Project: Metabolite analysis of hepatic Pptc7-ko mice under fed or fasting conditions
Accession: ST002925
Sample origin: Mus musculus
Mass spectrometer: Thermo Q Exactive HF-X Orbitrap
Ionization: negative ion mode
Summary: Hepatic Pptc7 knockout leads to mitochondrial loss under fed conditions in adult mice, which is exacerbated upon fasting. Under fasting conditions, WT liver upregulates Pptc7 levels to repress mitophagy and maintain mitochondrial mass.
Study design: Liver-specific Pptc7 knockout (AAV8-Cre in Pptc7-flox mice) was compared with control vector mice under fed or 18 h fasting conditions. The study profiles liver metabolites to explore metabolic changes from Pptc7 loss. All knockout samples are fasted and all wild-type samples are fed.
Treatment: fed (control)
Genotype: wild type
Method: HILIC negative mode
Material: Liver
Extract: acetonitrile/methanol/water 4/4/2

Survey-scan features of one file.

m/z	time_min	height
286.3793	10.18	6.4e5
390.0337	10.18	6.3e5
131.0340	10.19	2.4e6
365.0180	10.19	2.0e6
594.0618	10.19	1.9e6
305.0446	10.19	1.9e6
123.9011	10.19	1.8e6
136.0064	10.19	1.6e6
80.9641	10.19	1.5e6
295.0600	10.19	1.2e6
365.1345	10.19	1.2e6
508.1280	10.19	8.4e5
103.0025	10.19	8.2e5
167.0164	10.19	5.9e5
368.0628	10.20	3.3e6
285.7465	10.20	2.5e6
133.0132	10.20	2.1e6
191.0189	10.20	1.9e6
286.3693	10.20	1.8e6
595.1095	10.20	1.6e6
258.0614	10.20	6.6e5
364.0815	10.20	5.8e5
84.9501	10.20	4.6e6
241.0114	10.20	2.6e6
128.0343	10.20	2.5e6
194.9961	10.20	2.0e6
459.5998	10.20	1.2e6
117.9277	10.20	1.1e6
308.0421	10.20	7.9e5
468.0109	10.20	7.4e5
239.0768	10.20	5.8e5
378.1039	10.21	7.7e5
538.0022	10.22	6.9e5
202.0714	10.22	6.0e5
337.0774	10.23	1.5e6
116.0244	10.23	1.4e6
130.0863	10.23	1.0e6
320.0733	10.24	1.1e6
558.0638	10.24	1.1e6
135.9441	10.24	1.0e6
142.9976	10.24	7.8e5
540.0535	10.24	7.6e5
143.0339	10.24	7.2e5
226.9959	10.24	5.8e5
375.9495	10.25	1.8e6
208.9844	10.25	1.8e6
424.5788	10.25	1.5e6
414.1067	10.25	8.6e5
453.9270	10.25	7.5e5
193.0346	10.26	4.7e6
254.0150	10.26	3.4e6
236.0042	10.26	9.2e5
143.9904	10.26	7.0e5
233.9777	10.26	6.1e5
312.8982	10.26	5.9e5
91.0291	10.27	1.1e6
370.0686	10.27	6.7e5
142.0193	10.28	2.1e6
116.0244	10.29	1.3e6
356.0589	10.29	1.1e6
168.9803	10.29	1.0e6
154.8757	10.29	8.4e5
140.9074	10.29	6.1e5
261.0071	10.29	6.0e5
245.1139	10.30	1.9e6
114.9352	10.30	1.5e6
99.0441	10.30	7.9e5
159.0289	10.31	1.7e6
686.0991	10.31	1.7e6
331.5548	10.31	1.4e6
265.0828	10.31	1.3e6
173.0923	10.31	9.8e5
347.0746	10.31	6.8e5
127.0503	10.31	6.2e5
224.0229	10.32	4.6e6
376.1358	10.32	4.4e6
417.5710	10.32	3.9e6
74.0236	10.32	3.8e6
267.0719	10.32	2.3e6
200.0533	10.32	1.5e6
325.0773	10.32	1.4e6
135.9700	10.32	1.0e6
217.9794	10.32	6.6e5
246.9914	10.32	6.2e5
136.0064	10.33	2.0e6
292.0160	10.33	1.9e6
140.9853	10.33	5.8e5
280.0283	10.35	9.1e5
155.0452	10.35	7.9e5
142.9976	10.36	8.8e5
373.8972	10.36	8.1e5
102.0550	10.37	2.0e6
167.9308	10.37	7.6e5
184.0275	10.38	5.3e6
262.0054	10.38	3.0e6
199.0693	10.38	9.4e5
331.0201	10.38	8.0e5
159.0654	10.38	7.3e5
276.9313	10.38	6.0e5
89.0363	10.39	1.0e6
